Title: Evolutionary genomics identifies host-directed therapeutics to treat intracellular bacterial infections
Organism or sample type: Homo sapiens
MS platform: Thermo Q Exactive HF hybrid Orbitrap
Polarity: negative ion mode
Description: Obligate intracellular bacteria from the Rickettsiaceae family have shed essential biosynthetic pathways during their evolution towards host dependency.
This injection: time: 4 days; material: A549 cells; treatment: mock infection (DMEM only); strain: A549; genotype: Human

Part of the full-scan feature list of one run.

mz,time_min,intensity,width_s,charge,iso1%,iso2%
309.860,1.94,3.2e5,26,-,-,-
282.841,1.94,2.7e5,24,-,-,-
166.051,1.94,2.6e5,20,-,-,-
179.840,1.94,2.5e5,17,-,-,-
265.912,1.94,2.0e5,29,-,-,-
244.897,1.94,1.6e5,28,-,-,-
60.476,1.94,1.5e5,31,-,-,-
240.902,1.94,9.3e5,30,-,-,-
122.894,1.94,2.8e5,34,-,-,-
336.879,1.94,2.8e5,26,-,-,-
197.043,1.94,1.0e5,23,-,-,-
242.900,1.96,3.3e5,33,-,-,-
284.838,1.96,2.5e5,16,-,-,-
181.837,1.96,2.2e5,23,-,-,-
241.832,1.96,2.0e5,4,-,-,-
186.898,1.96,2.0e5,23,-,-,-
417.873,1.96,1.1e5,15,-,-,-
228.821,1.96,9.9e4,25,-,-,-
359.078,1.96,1.1e6,7,1,12,6
247.892,1.96,2.2e5,20,-,-,-
248.894,1.96,1.5e5,13,-,-,-
234.856,1.96,1.4e5,12,-,-,-
486.877,1.96,1.1e5,7,-,-,-
241.826,1.98,1.5e5,4,-,-,-
316.910,1.98,1.1e5,35,-,-,-
316.921,1.99,7.5e5,30,-,-,-
146.933,1.99,1.7e5,6,-,-,-
221.875,1.99,1.2e5,7,-,-,-
311.857,2.00,1.2e5,27,-,-,-
182.046,2.00,3.9e5,9,-,-,-
155.866,2.00,3.3e5,31,-,-,-
241.969,2.00,2.0e5,9,-,-,-
148.970,2.00,1.6e5,33,-,-,-
214.937,2.00,1.0e5,20,-,-,-
91.020,2.01,2.5e5,12,-,-,-
146.999,2.01,1.8e5,12,-,-,-
201.077,2.03,9.9e4,10,-,-,-
153.868,2.04,5.0e5,30,-,-,-
305.892,2.05,9.9e4,6,-,-,-
136.863,2.06,1.2e5,14,-,-,-
249.922,2.08,1.9e5,34,-,-,-
198.808,2.08,1.4e5,35,-,-,-
135.895,2.08,1.4e5,25,-,-,-
195.953,2.09,1.3e5,7,-,-,-
241.913,2.09,1.3e5,4,-,-,-
241.972,2.09,1.2e5,4,-,-,-
204.932,2.09,1.0e5,23,-,-,-
157.863,2.09,1.0e5,20,-,-,-
146.933,2.10,1.8e5,4,-,-,-
176.837,2.10,1.4e5,15,-,-,-
90.988,2.10,2.3e5,9,-,-,-
246.927,2.10,1.0e5,24,-,-,-
136.892,2.13,3.6e5,24,-,-,-
259.878,2.13,1.7e5,25,-,-,-
134.895,2.14,1.1e6,32,-,-,-
226.824,2.14,8.3e5,26,-,-,-
220.834,2.14,1.8e5,22,-,-,-
332.895,2.14,1.5e5,22,-,-,-
178.834,2.14,1.2e5,8,-,-,-
486.014,2.14,1.2e5,10,-,-,-
241.964,2.17,1.6e5,12,-,-,-
304.079,2.17,6.8e5,7,1,11,-
253.843,2.17,2.4e5,21,-,-,-
276.868,2.19,6.7e5,14,-,-,-
159.887,2.19,1.5e5,21,-,-,-
161.914,2.20,1.3e6,23,-,-,-
62.985,2.20,4.1e5,31,-,-,-
180.034,2.20,1.7e5,7,-,-,-
149.913,2.20,1.4e5,30,-,-,-
247.853,2.20,1.3e5,9,-,-,-
342.076,2.20,1.2e5,7,-,-,-
103.920,2.21,3.3e5,13,-,-,-
60.475,2.21,1.9e5,31,-,-,-
303.887,2.21,1.8e5,7,-,-,-
162.914,2.21,1.7e5,22,-,-,-
213.917,2.21,1.6e5,31,-,-,-
278.865,2.22,2.4e5,14,-,-,-
82.972,2.22,2.3e5,139,-,-,-
387.026,2.22,1.1e5,3,-,-,-
162.940,2.22,4.1e5,35,-,-,-
296.072,2.22,3.0e5,17,-,-,-
146.999,2.24,1.4e5,9,-,-,-
296.081,2.24,1.1e5,18,-,-,-
241.828,2.26,1.5e5,4,-,-,-
147.000,2.27,1.1e5,5,-,-,-
131.035,2.29,4.6e5,9,-,-,-
292.025,2.29,3.2e5,11,-,-,-
87.009,2.30,7.5e5,14,-,-,-
114.020,2.30,3.5e5,13,-,-,-
438.026,2.31,1.9e5,17,-,-,-
87.045,2.32,2.4e5,11,-,-,-
115.921,2.33,1.1e6,3,-,-,-
144.067,2.35,2.2e5,5,-,-,-
255.990,2.35,1.3e5,8,-,-,-
189.858,2.35,1.0e6,9,-,-,-
171.012,2.35,6.6e5,8,1,8,-
401.037,2.35,1.0e5,10,-,-,-
191.855,2.36,1.8e5,7,-,-,-
141.868,2.36,1.6e5,7,-,-,-
157.051,2.36,1.5e5,12,-,-,-
259.037,2.37,1.7e5,7,-,-,-
255.822,2.38,5.8e5,12,-,-,-
257.819,2.38,5.6e5,11,-,-,-
259.816,2.38,2.0e5,10,-,-,-
406.148,2.38,1.4e5,30,-,-,-
68.996,2.38,2.6e5,31,-,-,-
196.811,2.38,1.1e5,16,-,-,-
89.024,2.42,1.3e6,2,-,-,-
103.040,2.42,6.2e5,15,-,-,-
316.058,2.42,4.3e5,10,-,-,-
119.947,2.42,3.1e5,9,-,-,-
345.074,2.42,1.1e5,10,-,-,-
121.944,2.42,1.1e5,8,-,-,-
463.169,2.42,1.8e5,13,1,20,-
299.068,2.42,1.7e5,15,-,-,-
153.103,2.43,1.2e5,18,-,-,-
197.093,2.44,7.7e5,19,1,12,-
172.007,2.44,3.8e5,11,-,-,-
158.082,2.44,3.5e5,12,-,-,-
269.055,2.45,4.2e5,16,1,10,-
185.093,2.45,1.2e5,17,-,-,-
146.939,2.46,3.6e5,67,-,-,-
289.040,2.46,3.2e5,14,1,12,-
233.077,2.46,2.9e5,21,-,-,-
188.039,2.47,1.1e5,13,-,-,-
180.900,2.47,1.0e5,27,-,-,-
187.061,2.48,3.2e5,6,1,10,-
193.815,2.48,2.5e5,18,-,-,-
291.036,2.48,1.3e5,11,-,-,-
267.058,2.49,1.1e6,14,1,30,-
190.928,2.49,8.2e5,68,-,-,-
92.928,2.49,1.7e5,14,-,-,-
133.012,2.49,1.7e5,3,-,-,-
151.022,2.49,1.6e5,3,-,-,-
94.925,2.49,1.4e5,13,-,-,-
169.018,2.49,1.2e5,11,-,-,-
221.903,2.49,1.0e5,14,-,-,-
151.023,2.52,2.9e5,2,-,-,-
129.056,2.52,1.3e6,8,-,-,-
183.038,2.52,3.5e5,9,-,-,-
183.073,2.52,1.7e5,9,-,-,-
94.995,2.53,4.9e5,15,-,-,-
354.052,2.53,2.0e5,39,-,-,-
437.153,2.53,1.3e5,12,-,-,-
133.012,2.54,3.4e5,3,-,-,-
89.024,2.55,1.1e6,12,-,-,-
91.019,2.55,2.5e5,21,-,-,-
275.088,2.55,1.2e5,14,-,-,-
126.936,2.56,1.7e5,13,-,-,-
104.021,2.56,6.6e5,4,-,-,-
183.090,2.57,1.7e5,11,-,-,-
353.049,2.58,9.1e5,37,-,-,-
202.108,2.58,3.6e5,9,-,-,-
183.092,2.58,2.0e5,13,-,-,-
124.982,2.58,1.3e5,13,-,-,-
358.995,2.58,1.0e5,6,-,-,-
183.130,2.58,3.0e5,13,-,-,-
134.014,2.58,2.4e5,9,-,-,-
231.044,2.58,1.6e5,8,-,-,-
102.957,2.58,1.1e5,30,-,-,-
112.988,2.59,1.0e5,3,-,-,-
132.016,2.61,2.7e5,6,-,-,-
197.057,2.62,5.1e5,9,-,-,-
200.056,2.62,3.6e5,21,-,-,-
153.067,2.62,1.8e5,9,-,-,-
128.933,2.62,1.0e5,13,-,-,-
242.047,2.63,3.6e5,30,-,-,-
183.038,2.63,3.2e5,2,1,13,-
218.066,2.63,2.7e5,26,-,-,-
90.988,2.63,2.3e5,4,-,-,-
342.088,2.63,1.9e5,9,-,-,-
235.926,2.63,1.8e5,68,-,-,-
246.061,2.63,1.7e5,21,-,-,-
113.024,2.63,1.2e5,9,-,-,-
104.021,2.63,1.2e6,5,-,-,-
150.026,2.63,3.2e5,10,-,-,-
129.056,2.66,9.6e5,4,-,-,-
221.026,2.66,1.0e5,9,-,-,-
140.994,2.66,4.9e5,40,-,-,-
139.997,2.66,2.3e5,42,-,-,-
142.991,2.66,1.5e5,19,-,-,-
336.898,2.70,7.0e5,12,-,-,-
338.895,2.70,2.4e5,11,-,-,-
215.093,2.70,1.0e5,7,-,-,-
160.935,2.70,4.0e5,59,-,-,-
134.865,2.70,2.5e5,60,-,-,-
319.990,2.70,1.2e5,19,-,-,-
100.934,2.71,1.1e6,8,-,-,-
87.045,2.71,2.7e5,9,-,-,-
391.923,2.71,1.2e5,8,-,-,-
147.066,2.72,7.2e5,7,1,6,-
334.901,2.72,6.8e5,11,1,10,-
113.989,2.72,1.4e5,77,-,-,-
301.929,2.72,1.4e5,12,-,-,-
232.018,2.72,1.3e5,27,-,-,-
91.007,2.72,1.1e5,11,-,-,-
265.005,2.72,1.0e5,10,-,-,-
227.013,2.72,1.9e5,11,-,-,-
217.070,2.73,1.1e5,23,-,-,-
220.065,2.75,1.6e5,12,-,-,-
164.836,2.75,5.5e5,31,-,-,-
210.036,2.75,1.8e5,13,-,-,-
113.007,2.75,1.2e5,25,-,-,-
158.847,2.75,1.1e5,17,-,-,-
299.932,2.76,1.8e5,14,-,-,-
182.046,2.76,1.7e5,13,-,-,-
349.126,2.76,1.2e5,9,-,-,-
113.926,2.76,9.9e4,28,-,-,-
130.051,2.77,1.1e6,6,1,6,-
160.047,2.77,2.4e5,11,-,-,-
393.920,2.77,1.1e5,12,-,-,-
191.073,2.78,1.2e6,8,-,-,-
280.084,2.78,5.8e5,16,1,9,-
190.077,2.78,3.1e5,7,-,-,-
189.038,2.78,2.2e5,10,-,-,-
239.021,2.78,1.7e5,10,-,-,-
231.086,2.78,1.2e5,6,-,-,-
287.073,2.78,1.0e5,10,-,-,-
183.130,2.80,3.9e5,3,-,-,-
91.020,2.80,2.0e5,6,-,-,-
248.061,2.80,1.9e5,11,-,-,-
157.051,2.80,1.7e5,12,-,-,-
205.050,2.81,1.3e6,13,-,-,-
177.077,2.81,5.1e5,5,-,-,-
161.043,2.81,4.1e5,12,-,-,-
249.057,2.81,1.8e5,11,-,-,-
261.077,2.81,1.1e5,10,-,-,-
256.982,2.81,1.1e5,13,-,-,-
204.054,2.82,9.2e5,11,-,-,-
145.031,2.82,3.8e5,10,-,-,-
279.087,2.82,3.2e5,14,-,-,-
233.045,2.82,2.6e5,11,-,-,-
203.058,2.82,2.6e5,11,-,-,-
92.996,2.82,2.4e5,23,-,-,-
116.921,2.82,2.1e5,62,-,-,-
232.049,2.82,1.9e5,13,-,-,-
217.065,2.82,1.7e5,34,-,-,-
207.046,2.82,1.4e5,11,-,-,-
159.939,2.82,1.3e5,26,-,-,-
118.992,2.82,1.3e5,26,-,-,-
304.051,2.82,1.2e5,11,-,-,-
144.035,2.82,1.1e5,8,-,-,-
293.064,2.82,1.1e5,13,-,-,-
206.049,2.82,1.0e5,9,-,-,-
380.131,2.82,1.4e5,25,-,-,-
132.016,2.84,4.4e5,13,-,-,-
183.067,2.84,1.6e5,27,-,-,-
168.013,2.84,1.0e5,21,-,-,-
104.021,2.84,1.4e6,13,-,-,-
209.004,2.84,2.5e5,41,-,-,-
91.005,2.84,2.3e5,11,-,-,-
155.002,2.84,1.6e5,12,-,-,-
292.068,2.84,1.6e5,10,-,-,-
117.000,2.84,1.2e5,18,-,-,-
128.997,2.85,1.4e5,28,-,-,-
373.011,2.85,1.3e5,28,-,-,-
305.048,2.85,1.2e5,15,-,-,-
346.924,2.85,1.2e5,6,-,-,-
318.064,2.85,9.9e4,10,-,-,-
358.149,2.89,3.9e5,15,-,-,-
329.013,2.89,2.2e5,11,-,-,-
131.013,2.89,1.7e5,35,-,-,-
223.020,2.89,1.6e5,37,-,-,-
174.102,2.89,1.3e5,9,-,-,-
308.955,2.89,1.3e5,13,-,-,-
244.985,2.89,1.2e5,42,-,-,-
100.934,2.89,1.3e6,44,-,-,-
345.921,2.89,9.4e5,11,-,-,-
133.012,2.89,9.3e5,36,-,-,-
343.924,2.89,8.9e5,12,-,-,-
271.096,2.89,8.4e5,10,-,-,-
241.041,2.89,5.1e5,15,-,-,-
347.918,2.89,3.5e5,8,-,-,-
209.079,2.89,2.7e5,10,-,-,-
127.001,2.89,2.4e5,47,-,-,-
283.008,2.89,1.9e5,8,-,-,-
323.014,2.89,1.6e5,38,-,-,-
236.078,2.89,1.6e5,10,-,-,-
366.166,2.89,1.5e5,8,-,-,-
188.998,2.89,1.2e5,11,-,-,-
297.075,2.89,1.2e5,9,-,-,-
146.987,2.89,1.1e5,35,-,-,-
191.014,2.89,1.0e5,27,-,-,-
288.110,2.90,5.9e5,10,-,-,-
301.982,2.90,2.4e5,9,-,-,-
179.014,2.90,2.4e5,41,-,-,-
391.002,2.90,1.1e5,28,-,-,-
317.099,2.90,1.0e5,9,-,-,-
267.044,2.90,9.9e4,12,-,-,-
289.107,2.91,1.1e6,10,1,12,-
151.023,2.91,1.1e6,37,-,-,-
144.923,2.91,1.1e6,95,-,-,-
415.171,2.91,6.4e5,12,-,-,-
150.026,2.91,5.4e5,26,-,-,-
158.012,2.91,4.4e5,26,-,-,-
296.096,2.91,2.2e5,9,-,-,-
297.092,2.91,2.1e5,10,-,-,-
184.080,2.91,2.1e5,9,-,-,-
88.009,2.91,2.0e5,34,-,-,-
178.018,2.91,2.0e5,41,-,-,-
243.038,2.91,1.9e5,12,-,-,-
246.078,2.91,1.9e5,10,-,-,-
349.074,2.91,1.5e5,11,-,-,-
319.002,2.91,1.1e5,17,-,-,-
127.040,2.91,1.1e5,10,-,-,-
336.993,2.91,9.9e4,13,-,-,-
389.154,2.91,6.6e5,9,1,23,-
61.010,2.91,1.8e5,32,-,-,-
132.923,2.91,1.7e5,62,-,-,-
344.927,2.91,1.1e5,10,-,-,-
303.979,2.91,1.0e5,11,-,-,-
183.072,2.92,5.0e5,7,-,-,-
323.077,2.92,2.5e5,10,-,-,-
89.024,2.93,1.1e6,27,-,-,-
270.100,2.93,4.8e5,10,1,10,-
183.095,2.93,3.0e5,9,-,-,-
219.010,2.93,2.0e5,22,-,-,-
228.093,2.93,1.8e5,9,-,-,-
112.963,2.93,1.1e5,11,-,-,-
184.039,2.93,1.1e5,8,-,-,-
226.093,2.93,4.0e5,11,-,-,-
87.009,2.93,3.5e5,8,-,-,-
217.035,2.93,2.9e5,20,-,-,-
90.988,2.93,2.5e5,13,-,-,-
187.061,2.93,2.2e5,6,-,-,-
91.005,2.93,1.9e5,4,-,-,-
263.035,2.93,1.8e5,19,-,-,-
101.934,2.93,1.8e5,47,-,-,-
416.174,2.93,1.7e5,10,-,-,-
130.017,2.93,1.4e5,27,-,-,-
183.038,2.94,9.9e5,5,1,10,-
92.007,2.94,3.3e5,150,-,-,-
251.070,2.95,6.9e5,15,-,-,-
203.021,2.95,6.7e5,32,-,-,-
358.113,2.95,5.1e5,13,-,-,-
159.008,2.95,5.1e5,31,-,-,-
183.069,2.95,2.1e5,8,-,-,-
261.042,2.95,2.0e5,18,-,-,-
203.015,2.95,1.6e5,3,-,-,-
135.987,2.95,1.3e5,13,-,-,-
157.016,2.95,1.1e5,8,-,-,-
218.031,2.95,5.8e5,25,-,-,-
145.051,2.95,5.6e5,16,-,-,-
183.090,2.95,5.3e5,8,-,-,-
249.021,2.95,5.0e5,20,-,-,-
219.027,2.95,4.1e5,25,-,-,-
134.014,2.95,3.3e5,41,-,-,-
247.028,2.95,2.1e5,16,-,-,-
103.024,2.95,1.9e5,30,-,-,-
220.030,2.95,1.8e5,11,-,-,-
340.103,2.95,1.0e5,13,-,-,-
306.045,2.95,9.9e4,10,-,-,-
305.023,2.96,1.1e5,39,-,-,-
262.038,2.97,3.2e5,26,-,-,-
177.019,2.98,2.9e5,23,-,-,-
184.080,2.98,1.8e5,5,-,-,-
119.054,2.98,1.2e5,45,-,-,-
231.086,2.98,1.0e5,4,-,-,-
87.009,2.98,3.1e5,2,-,-,-
202.019,2.99,1.3e5,17,-,-,-
380.095,3.00,1.4e5,11,-,-,-
145.924,3.00,1.5e5,69,-,-,-
218.014,3.00,1.0e5,27,-,-,-
89.005,3.01,7.9e5,51,-,-,-
248.025,3.01,5.1e5,18,-,-,-
132.016,3.01,4.1e5,5,-,-,-
88.004,3.01,1.1e5,71,-,-,-
359.116,3.02,1.5e5,8,-,-,-
144.066,3.02,1.1e5,31,-,-,-
176.023,3.03,2.3e5,21,-,-,-
221.026,3.03,1.2e5,13,-,-,-
191.058,3.04,1.3e5,9,-,-,-
246.025,3.05,2.1e5,15,-,-,-
124.982,3.05,1.2e5,27,-,-,-
336.862,3.06,5.1e5,29,1,10,30
334.865,3.06,4.7e5,38,1,11,-
140.986,3.06,1.8e5,49,-,-,-
279.051,3.06,1.3e5,16,-,-,-
299.068,3.06,1.3e5,13,-,-,-
275.088,3.06,1.1e5,17,-,-,-
204.942,3.06,1.0e5,31,-,-,-
128.035,3.07,3.0e5,46,-,-,-
90.987,3.07,2.2e5,6,-,-,-
132.016,3.07,3.6e5,11,-,-,-
280.047,3.08,2.7e5,15,-,-,-
172.042,3.08,9.9e4,14,-,-,-
289.040,3.09,1.7e5,13,-,-,-
299.896,3.09,1.6e5,24,-,-,-
319.953,3.09,1.3e5,13,-,-,-
301.893,3.09,1.2e5,20,-,-,-
349.054,3.11,1.9e5,12,-,-,-
200.019,3.12,3.4e5,17,-,-,-
406.111,3.12,2.6e5,13,-,-,-
234.044,3.13,9.9e4,16,-,-,-
115.040,3.14,5.7e5,20,-,-,-
117.019,3.15,4.9e5,21,-,-,-
242.010,3.15,3.3e5,17,-,-,-
231.982,3.15,2.4e5,17,-,-,-
91.020,3.15,2.1e5,11,-,-,-
140.986,3.16,1.6e5,4,-,-,-
